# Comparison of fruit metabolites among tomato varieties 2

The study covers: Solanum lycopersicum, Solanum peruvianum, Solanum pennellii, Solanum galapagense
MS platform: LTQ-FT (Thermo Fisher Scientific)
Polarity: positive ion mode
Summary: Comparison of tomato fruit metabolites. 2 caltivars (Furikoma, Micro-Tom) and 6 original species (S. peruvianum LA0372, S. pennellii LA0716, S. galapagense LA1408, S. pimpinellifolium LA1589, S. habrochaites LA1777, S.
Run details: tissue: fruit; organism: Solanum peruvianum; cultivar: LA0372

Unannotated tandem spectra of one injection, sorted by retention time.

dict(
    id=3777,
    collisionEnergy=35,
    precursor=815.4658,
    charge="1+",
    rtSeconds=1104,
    msms={255.3100: 1, 558.2411: 3, 574.3309: 5, 575.4506: 18, 604.9751: 1, 606.2814: 5, 617.3779: 3, 634.5471: 31, 635.4142: 100, 653.4167: 2, 755.4993: 3, 797.4835: 1}
)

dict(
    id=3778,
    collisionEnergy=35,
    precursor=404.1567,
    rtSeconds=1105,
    msms={180.1282: 3, 187.9846: 2, 207.1389: 33, 225.1711: 100, 241.9456: 3, 274.2616: 4, 299.2078: 4, 306.6946: 9, 318.3922: 6, 330.1254: 5, 331.2953: 7, 360.4365: 9, 363.2299: 2, 376.1668: 4, 386.3088: 16}
)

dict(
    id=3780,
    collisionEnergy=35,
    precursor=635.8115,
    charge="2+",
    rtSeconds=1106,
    msms={221.2400: 14, 222.2470: 3, 317.0403: 4, 394.9803: 5, 397.3293: 26, 413.1656: 4, 415.2014: 10, 423.0662: 6, 424.2658: 6, 435.0297: 3, 460.3007: 6, 471.9774: 4, 474.1135: 4, 486.0991: 4, 554.4977: 3, 561.8748: 4, 570.0460: 4, 574.8045: 18, 575.5588: 56, 583.9110: 3, 603.1135: 4, 606.2191: 7, 617.3201: 100, 618.3215: 29, 725.9904: 3, 777.7612: 8, 788.9604: 4, 810.5102: 4}
)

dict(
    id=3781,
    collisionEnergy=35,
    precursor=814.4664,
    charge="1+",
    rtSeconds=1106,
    msms={435.2594: 2, 557.2590: 3, 574.3120: 29, 605.3223: 8, 616.3978: 2, 634.3788: 100, 652.4198: 1, 754.3179: 2, 796.4396: 1}
)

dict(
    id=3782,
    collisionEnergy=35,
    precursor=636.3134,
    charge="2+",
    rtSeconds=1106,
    msms={190.2749: 5, 255.2426: 6, 354.0468: 9, 366.2830: 5, 388.3170: 7, 397.3893: 7, 398.5306: 6, 411.4020: 8, 424.2817: 11, 425.4435: 8, 442.1949: 12, 460.6964: 6, 475.1110: 5, 484.2025: 5, 523.9080: 6, 551.0215: 5, 554.6097: 10, 575.2342: 16, 576.4363: 24, 604.2490: 6, 607.3744: 16, 617.1186: 35, 618.3264: 100, 652.3438: 7, 665.4420: 8, 723.2117: 6, 727.8299: 8, 744.6100: 12}
)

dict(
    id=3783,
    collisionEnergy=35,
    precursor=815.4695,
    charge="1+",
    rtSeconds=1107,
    msms={436.1921: 1, 557.6135: 1, 558.2849: 2, 573.7184: 1, 574.5886: 7, 575.4853: 17, 605.1238: 1, 606.2209: 7, 617.3632: 3, 634.5396: 31, 635.3940: 100, 653.3520: 2, 755.3024: 4}
)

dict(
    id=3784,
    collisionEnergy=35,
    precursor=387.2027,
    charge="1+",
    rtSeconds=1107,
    msms={119.0967: 3, 137.1521: 18, 147.1019: 3, 161.1499: 7, 171.1474: 3, 179.1305: 1, 189.2114: 9, 207.1823: 34, 225.0597: 100, 299.2238: 1, 314.3876: 1, 326.8721: 1, 333.1851: 2, 340.9566: 9, 342.3865: 1, 351.1134: 5, 358.2431: 1, 367.9936: 2, 369.0759: 19, 370.1873: 2, 371.2423: 1, 378.2829: 1}
)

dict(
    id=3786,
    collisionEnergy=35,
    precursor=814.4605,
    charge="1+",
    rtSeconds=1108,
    msms={435.3884: 2, 557.3317: 3, 574.3298: 27, 605.2654: 6, 616.4239: 2, 634.3174: 100, 652.4305: 1, 754.4443: 2}
)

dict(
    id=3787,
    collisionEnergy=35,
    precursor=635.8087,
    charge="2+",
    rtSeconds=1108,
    msms={221.2142: 37, 395.4359: 7, 397.2378: 40, 400.6321: 11, 415.2655: 34, 423.0757: 8, 436.9838: 9, 465.0557: 16, 473.3132: 8, 474.2290: 28, 475.2869: 13, 481.3183: 9, 482.4440: 13, 486.8078: 13, 515.2282: 6, 555.5845: 9, 574.8436: 17, 575.4748: 34, 589.2460: 8, 596.0865: 7, 599.1699: 17, 600.1241: 11, 601.1474: 7, 603.2282: 18, 617.2164: 100, 618.2036: 36, 619.3542: 6, 721.7442: 7}
)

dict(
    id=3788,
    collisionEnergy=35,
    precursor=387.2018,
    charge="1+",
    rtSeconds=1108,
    msms={161.1750: 6, 167.0923: 2, 175.2144: 1, 189.1261: 13, 203.0873: 1, 207.1201: 49, 225.1232: 100, 285.0336: 1, 293.3309: 1, 306.1532: 1, 326.8839: 2, 329.2679: 1, 333.2094: 8, 333.9390: 1, 341.1255: 9, 342.2949: 1, 351.2282: 24, 369.2570: 35}
)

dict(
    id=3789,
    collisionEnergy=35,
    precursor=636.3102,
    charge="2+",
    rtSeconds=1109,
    msms={221.1611: 33, 245.0246: 14, 270.3764: 18, 397.4019: 38, 398.2515: 42, 400.5577: 14, 416.4177: 32, 435.9830: 18, 456.3421: 36, 468.4056: 33, 474.1384: 61, 475.2994: 24, 478.8714: 43, 483.2097: 19, 498.4023: 17, 512.4095: 33, 514.3935: 19, 545.8485: 15, 549.1644: 21, 555.0228: 46, 562.6916: 22, 576.4157: 47, 600.1978: 49, 618.0270: 100, 618.6924: 90, 619.5568: 18, 756.2690: 19, 874.7802: 19}
)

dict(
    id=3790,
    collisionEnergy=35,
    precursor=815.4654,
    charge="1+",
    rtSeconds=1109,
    msms={435.2197: 1, 439.8370: 1, 558.5009: 3, 573.6668: 1, 574.4774: 9, 575.4560: 28, 606.3555: 7, 617.1064: 6, 633.9337: 3, 634.7546: 35, 635.5673: 100, 639.2867: 1, 653.3755: 3, 754.9423: 2, 755.5984: 3}
)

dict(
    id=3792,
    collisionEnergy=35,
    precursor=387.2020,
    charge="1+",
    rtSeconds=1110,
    msms={124.9418: 1, 135.0988: 3, 149.1479: 2, 153.0849: 2, 161.1782: 3, 203.0423: 1, 207.0135: 26, 225.0789: 75, 246.9015: 1, 258.8739: 1, 267.0770: 1, 301.3035: 1, 321.1119: 2, 333.2247: 14, 340.9763: 3, 346.8387: 1, 349.8725: 2, 351.1657: 46, 369.1288: 100, 378.8730: 1}
)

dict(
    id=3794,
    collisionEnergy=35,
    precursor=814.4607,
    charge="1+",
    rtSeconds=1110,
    msms={435.3199: 1, 557.3256: 3, 574.4088: 24, 605.2621: 6, 616.4316: 4, 634.4102: 100, 652.4376: 1, 754.4329: 3, 796.3088: 1}
)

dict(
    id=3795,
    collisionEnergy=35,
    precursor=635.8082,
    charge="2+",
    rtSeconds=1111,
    msms={221.1685: 24, 348.2281: 9, 365.1223: 9, 395.5198: 10, 397.3528: 43, 398.2585: 8, 407.4203: 8, 415.2861: 18, 423.2523: 12, 455.8760: 8, 464.1870: 8, 465.2792: 10, 473.2181: 11, 474.3370: 57, 479.6942: 8, 483.4296: 8, 506.2915: 13, 545.7039: 9, 560.9014: 8, 575.6323: 15, 591.9487: 9, 600.3715: 23, 601.8422: 10, 603.5051: 9, 617.2368: 100, 618.3104: 35, 626.8611: 8, 730.2612: 9}
)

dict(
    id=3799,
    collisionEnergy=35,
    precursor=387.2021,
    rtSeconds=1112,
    msms={127.1315: 1, 149.1562: 2, 189.1959: 3, 225.0667: 60, 267.0423: 2, 333.2563: 13, 351.1212: 51, 369.1192: 100}
)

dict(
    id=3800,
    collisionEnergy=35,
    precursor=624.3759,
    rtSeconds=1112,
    msms={606.3521: 100, 607.2532: 1}
)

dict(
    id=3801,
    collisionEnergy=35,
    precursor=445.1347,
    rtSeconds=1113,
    msms={150.0392: 15, 177.0551: 95, 215.2256: 17, 231.0632: 15, 233.0769: 23, 243.2119: 15, 247.1984: 40, 253.1922: 13, 255.0810: 44, 265.2437: 15, 269.0982: 27, 273.2846: 89, 274.3137: 22, 283.3273: 12, 306.1131: 15, 314.2328: 11, 353.0774: 22, 355.1047: 13, 385.1701: 11, 389.1699: 14, 391.9309: 11, 400.3537: 10, 401.2568: 23, 417.2449: 20, 426.4833: 35, 427.1902: 100, 430.3738: 18, 435.6872: 30}
)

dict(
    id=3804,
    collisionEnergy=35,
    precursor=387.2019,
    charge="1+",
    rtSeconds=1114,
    msms={127.1523: 1, 149.1502: 1, 189.1353: 1, 207.1104: 27, 225.0959: 48, 267.1140: 2, 333.1873: 14, 351.2396: 54, 369.1942: 100}
)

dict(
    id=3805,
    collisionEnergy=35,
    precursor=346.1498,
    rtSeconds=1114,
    msms={162.9802: 4, 167.0060: 7, 292.3466: 1, 293.0119: 3, 310.3726: 1, 328.7878: 100}
)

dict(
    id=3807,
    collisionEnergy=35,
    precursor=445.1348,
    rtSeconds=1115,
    msms={162.9263: 3, 177.0893: 73, 201.1443: 8, 231.2352: 7, 232.9705: 12, 243.1655: 18, 247.0962: 10, 255.1143: 5, 261.0190: 7, 267.3288: 8, 269.0483: 40, 274.2309: 7, 289.3198: 3, 295.0319: 4, 303.0197: 6, 325.9811: 15, 335.2542: 13, 336.0944: 9, 337.8829: 11, 353.2579: 54, 361.9879: 10, 362.9728: 12, 383.1135: 7, 383.8167: 7, 404.0781: 4, 408.7225: 5, 427.1150: 100, 428.4286: 3}
)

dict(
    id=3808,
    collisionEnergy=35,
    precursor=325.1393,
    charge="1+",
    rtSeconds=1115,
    msms={191.0589: 15, 268.1491: 3, 269.2231: 2, 289.0980: 1, 307.1673: 100}
)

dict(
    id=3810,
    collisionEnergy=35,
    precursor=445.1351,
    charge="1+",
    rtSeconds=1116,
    msms={145.0020: 4, 177.1242: 100, 179.9301: 3, 184.8238: 4, 222.1783: 5, 243.1896: 10, 254.2155: 5, 268.9483: 49, 273.1541: 14, 283.0815: 8, 284.9059: 3, 314.2880: 9, 323.2552: 5, 326.2100: 10, 327.9148: 10, 335.1613: 7, 353.1411: 56, 357.6537: 8, 363.8467: 6, 369.1339: 4, 373.1665: 5, 397.8970: 4, 399.3680: 5, 409.3319: 9, 419.3960: 5, 426.6798: 38, 427.2964: 48, 435.8044: 5}
)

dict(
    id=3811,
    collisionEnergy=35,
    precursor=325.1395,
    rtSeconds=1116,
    msms={191.1861: 13, 268.1738: 2, 269.2350: 2, 307.1221: 100}
)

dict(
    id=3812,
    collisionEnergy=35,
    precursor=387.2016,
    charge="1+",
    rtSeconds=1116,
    msms={149.1262: 2, 189.1011: 2, 207.1397: 29, 225.1137: 63, 267.1928: 1, 333.1277: 12, 351.2089: 57, 369.1542: 100}
)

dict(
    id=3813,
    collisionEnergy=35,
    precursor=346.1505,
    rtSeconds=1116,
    msms={163.0634: 3, 167.0493: 8, 263.1313: 2, 292.7095: 4, 328.1286: 8, 328.8409: 100}
)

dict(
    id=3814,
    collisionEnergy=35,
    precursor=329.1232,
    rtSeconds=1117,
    msms={109.0994: 5, 121.0815: 48, 138.9459: 6, 145.1085: 23, 163.0356: 30, 166.9571: 91, 174.9603: 30, 177.1081: 17, 187.1233: 10, 221.1341: 6, 229.2133: 6, 233.0282: 13, 240.1650: 8, 250.9734: 31, 253.0298: 100, 270.2449: 6, 273.2443: 6, 283.0685: 21, 284.1578: 11, 285.1119: 17, 286.1881: 37, 287.8699: 6, 292.8679: 29, 299.2188: 5, 301.3264: 13, 305.2144: 7, 311.3238: 35, 312.1169: 8}
)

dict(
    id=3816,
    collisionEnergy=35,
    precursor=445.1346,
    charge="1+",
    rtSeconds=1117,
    msms={145.1286: 4, 170.9946: 2, 177.1591: 100, 210.2418: 3, 213.1200: 2, 253.1309: 4, 268.3105: 7, 269.0576: 33, 273.1585: 6, 281.0943: 2, 283.0601: 8, 289.1835: 2, 307.0820: 2, 314.3002: 9, 330.2790: 3, 332.1118: 3, 335.1777: 13, 347.1476: 5, 352.0759: 2, 353.0873: 69, 355.0610: 2, 373.0133: 2, 385.0743: 5, 400.3469: 3, 409.0976: 7, 412.4530: 10, 427.0234: 65, 427.7662: 5}
)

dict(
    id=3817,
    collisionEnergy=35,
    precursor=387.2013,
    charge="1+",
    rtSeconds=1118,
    msms={119.0595: 1, 125.1172: 1, 127.1391: 2, 189.1624: 4, 203.1016: 3, 207.0667: 37, 225.1896: 65, 229.0781: 1, 267.0474: 1, 307.6972: 1, 333.1547: 11, 341.0335: 1, 351.1745: 57, 369.0854: 100, 370.0245: 1}
)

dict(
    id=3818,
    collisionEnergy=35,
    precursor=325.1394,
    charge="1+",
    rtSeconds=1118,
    msms={191.1287: 14, 204.1859: 3, 268.1738: 11, 269.1713: 5, 289.2041: 1, 307.1276: 100}
)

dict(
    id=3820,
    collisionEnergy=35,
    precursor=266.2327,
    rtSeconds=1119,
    msms={123.0654: 3, 138.1110: 2, 166.0561: 9, 167.0496: 5, 174.1656: 8, 195.2362: 3, 202.1195: 42, 202.8761: 3, 206.1971: 6, 208.1976: 8, 220.2458: 3, 220.9563: 4, 222.1016: 24, 223.1597: 8, 230.1714: 2, 236.1163: 4, 237.9934: 71, 239.0889: 2, 240.2480: 1, 248.2297: 28, 249.2407: 2, 251.0337: 2, 257.8040: 100}
)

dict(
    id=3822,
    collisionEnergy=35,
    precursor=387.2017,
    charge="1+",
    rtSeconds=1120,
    msms={112.9592: 1, 120.9897: 3, 147.1166: 1, 149.1707: 8, 151.1037: 2, 163.1582: 4, 189.1677: 10, 207.0739: 100, 209.2677: 2, 225.0371: 58, 248.2762: 2, 267.1157: 3, 282.2908: 2, 297.0738: 3, 298.1437: 1, 306.2614: 1, 314.2461: 1, 324.9688: 2, 326.3476: 3, 327.1792: 4, 333.2263: 8, 341.1648: 2, 342.2995: 2, 346.2508: 2, 351.1703: 39, 363.8283: 2, 369.2968: 97, 377.9091: 4}
)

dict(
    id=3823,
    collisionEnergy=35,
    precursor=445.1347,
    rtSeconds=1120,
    msms={145.1684: 6, 155.1552: 3, 177.1301: 47, 185.1251: 5, 190.2157: 7, 202.9212: 10, 240.1263: 3, 243.1070: 33, 253.7487: 3, 255.2086: 10, 265.2464: 7, 269.2268: 29, 272.9713: 9, 279.1692: 11, 335.0542: 3, 343.2086: 5, 353.0512: 19, 355.3799: 4, 362.9153: 7, 363.6769: 6, 379.2371: 6, 384.0602: 4, 385.1085: 8, 398.8951: 7, 408.2284: 5, 427.0657: 100, 428.2812: 17, 435.9523: 11}
)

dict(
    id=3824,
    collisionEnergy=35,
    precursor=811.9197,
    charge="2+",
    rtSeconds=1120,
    msms={308.2508: 2, 666.1841: 6, 666.9747: 11, 680.1823: 24, 680.9229: 42, 681.9177: 2, 722.7517: 5, 723.3873: 12, 728.0281: 2, 728.7050: 3, 736.6772: 31, 737.4489: 100, 788.9968: 23, 794.0178: 11, 794.8873: 3, 802.5813: 5, 995.4582: 3, 996.4197: 2, 1065.4263: 4, 1066.4900: 4, 1067.5488: 6, 1164.5156: 5, 1165.6252: 15, 1166.5264: 12, 1167.4690: 3, 1221.4678: 2, 1222.4469: 4, 1223.5560: 7}
)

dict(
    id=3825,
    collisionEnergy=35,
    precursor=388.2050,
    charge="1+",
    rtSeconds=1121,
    msms={149.1665: 3, 166.1877: 3, 190.0460: 3, 194.0125: 36, 207.1138: 18, 208.1781: 40, 212.1300: 24, 215.0655: 3, 225.1474: 14, 226.1197: 19, 283.2759: 6, 296.0741: 7, 297.9524: 3, 299.9888: 3, 309.3461: 5, 310.2921: 3, 314.2725: 4, 331.4098: 4, 334.0693: 7, 341.8882: 5, 352.1872: 11, 361.2367: 8, 368.1381: 4, 369.9047: 100, 371.2173: 58, 374.2442: 3, 376.3222: 4, 378.9650: 21}
)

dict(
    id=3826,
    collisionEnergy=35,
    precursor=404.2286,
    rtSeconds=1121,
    msms={179.0312: 14, 184.1647: 6, 188.9650: 16, 193.1515: 13, 223.2726: 10, 225.1723: 38, 267.1888: 17, 282.1570: 79, 293.9134: 26, 297.8112: 34, 317.0583: 10, 324.0935: 26, 329.3098: 13, 347.1837: 13, 354.1818: 13, 358.0443: 7, 361.9065: 33, 368.1964: 20, 372.2819: 31, 374.2393: 18, 379.2625: 13, 381.3762: 12, 386.1866: 72, 387.4681: 15, 394.8018: 100}
)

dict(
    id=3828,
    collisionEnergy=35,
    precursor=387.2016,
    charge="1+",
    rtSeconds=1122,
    msms={120.9169: 1, 123.1228: 4, 135.1358: 3, 147.0201: 2, 151.0712: 2, 163.1673: 2, 178.9189: 3, 189.2171: 15, 207.0703: 100, 224.2373: 7, 225.0265: 38, 231.0352: 3, 240.2878: 1, 256.0937: 2, 267.2735: 1, 298.1943: 3, 299.3230: 1, 306.3214: 2, 313.6855: 1, 325.3301: 3, 329.8856: 1, 333.0325: 5, 341.0118: 1, 342.2898: 3, 350.9999: 19, 368.2166: 17, 369.0931: 64, 377.6762: 3}
)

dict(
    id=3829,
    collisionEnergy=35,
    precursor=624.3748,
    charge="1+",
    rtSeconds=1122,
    msms={606.3513: 100}
)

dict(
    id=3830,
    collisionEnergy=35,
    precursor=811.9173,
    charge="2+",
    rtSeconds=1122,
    msms={666.3502: 10, 666.9512: 9, 680.1733: 22, 680.8349: 42, 681.4565: 9, 722.8035: 7, 723.6561: 9, 728.2010: 3, 729.0797: 4, 736.6488: 38, 737.4277: 100, 738.3713: 2, 789.0240: 24, 793.8188: 6, 794.6597: 8, 802.6144: 6, 995.4663: 3, 996.4999: 3, 1065.4805: 3, 1066.5320: 7, 1067.4666: 7, 1164.4709: 7, 1165.4995: 12, 1166.5420: 16, 1221.7175: 2, 1222.5421: 6, 1223.5775: 7, 1224.5531: 3}
)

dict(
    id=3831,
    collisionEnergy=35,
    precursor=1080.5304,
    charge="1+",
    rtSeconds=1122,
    msms={426.4006: 6, 444.2711: 63, 462.3954: 9, 570.3473: 1, 606.3308: 34, 624.3757: 9, 738.3734: 3, 756.3000: 2, 768.4188: 7, 786.2411: 2, 900.4714: 7, 918.2769: 3, 930.4398: 25, 948.3328: 7, 1062.4037: 100}
)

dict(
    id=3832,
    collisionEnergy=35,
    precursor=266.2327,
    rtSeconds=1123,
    msms={138.0674: 2, 165.9948: 3, 167.1175: 4, 172.1727: 1, 174.0029: 5, 174.8814: 2, 177.1064: 2, 178.0089: 2, 194.8752: 1, 202.0013: 35, 203.0615: 2, 205.2531: 2, 206.0690: 3, 208.2598: 5, 220.2459: 3, 221.0891: 1, 222.0431: 21, 223.1424: 5, 230.1307: 4, 236.2549: 7, 237.9292: 52, 238.8997: 5, 248.1491: 30, 249.0991: 15, 251.1990: 2, 257.8782: 100}
)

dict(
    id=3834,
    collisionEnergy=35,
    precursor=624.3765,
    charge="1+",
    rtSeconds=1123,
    msms={606.3785: 100}
)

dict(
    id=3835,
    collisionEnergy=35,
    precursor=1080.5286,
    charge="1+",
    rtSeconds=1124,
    msms={426.3078: 7, 443.2600: 1, 444.4138: 65, 462.3850: 10, 588.2473: 2, 606.3528: 39, 624.2869: 7, 738.3245: 2, 768.4487: 10, 786.2937: 3, 900.2815: 7, 918.3474: 3, 930.4781: 29, 948.4358: 8, 1062.4019: 100}
)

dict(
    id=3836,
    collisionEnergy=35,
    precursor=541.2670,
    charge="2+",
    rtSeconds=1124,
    msms={453.6678: 1, 456.2750: 1, 482.1360: 1, 491.4385: 14, 497.7899: 3, 509.7256: 11, 523.2858: 1, 525.7299: 7, 582.9020: 2, 626.1917: 1, 680.0770: 4, 736.5694: 100, 737.4218: 4, 808.2929: 1}
)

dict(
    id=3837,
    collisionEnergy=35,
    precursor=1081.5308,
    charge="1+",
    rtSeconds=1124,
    msms={426.3048: 7, 427.4720: 5, 444.3067: 35, 445.3140: 47, 462.3144: 5, 463.4142: 6, 570.0944: 1, 571.3914: 1, 589.4508: 1, 606.3262: 18, 607.3263: 31, 624.4402: 3, 625.4023: 6, 738.5757: 1, 739.3640: 2, 768.5503: 4, 769.4597: 7, 787.4363: 3, 901.2648: 10, 919.3871: 3, 930.4993: 7, 931.4249: 32, 948.3708: 3, 949.4070: 11, 1062.8274: 21, 1063.5342: 100}
)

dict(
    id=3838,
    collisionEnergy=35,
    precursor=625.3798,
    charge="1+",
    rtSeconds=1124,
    msms={607.3359: 100}
)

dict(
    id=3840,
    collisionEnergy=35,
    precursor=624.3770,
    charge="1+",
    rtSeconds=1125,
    msms={606.3201: 100}
)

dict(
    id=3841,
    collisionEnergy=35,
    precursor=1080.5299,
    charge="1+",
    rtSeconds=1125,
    msms={426.4094: 6, 444.3702: 63, 462.3624: 10, 570.2539: 2, 588.3907: 2, 606.4198: 38, 624.4569: 8, 738.4503: 2, 768.4025: 6, 786.3464: 1, 900.3247: 8, 918.3798: 4, 930.4485: 26, 948.3616: 8, 1062.4542: 100}
)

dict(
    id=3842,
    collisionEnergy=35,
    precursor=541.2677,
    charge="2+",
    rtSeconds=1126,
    msms={456.1741: 1, 474.6935: 1, 482.1555: 2, 491.5724: 13, 497.7538: 2, 498.3614: 2, 509.8558: 10, 522.9177: 1, 525.2399: 2, 525.9216: 5, 582.9090: 3, 626.3608: 2, 679.8746: 4, 680.4892: 2, 736.6547: 100, 737.4037: 6}
)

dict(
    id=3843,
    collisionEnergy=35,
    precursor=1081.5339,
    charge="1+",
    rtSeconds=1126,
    msms={426.3677: 4, 427.4251: 4, 444.3824: 36, 445.3990: 38, 462.2531: 5, 463.3696: 6, 588.1942: 1, 589.5154: 1, 606.3806: 18, 607.3885: 24, 624.3663: 4, 625.4087: 5, 738.5433: 1, 739.4523: 1, 768.4269: 2, 769.4427: 5, 786.3838: 1, 787.4241: 2, 900.2548: 1, 901.5181: 6, 918.6890: 2, 919.3688: 3, 930.5756: 5, 931.5109: 26, 948.4202: 2, 949.4135: 8, 1062.7450: 11, 1063.4126: 100}
)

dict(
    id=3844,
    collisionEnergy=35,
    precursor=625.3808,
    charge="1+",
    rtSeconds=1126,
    msms={607.3884: 100}
)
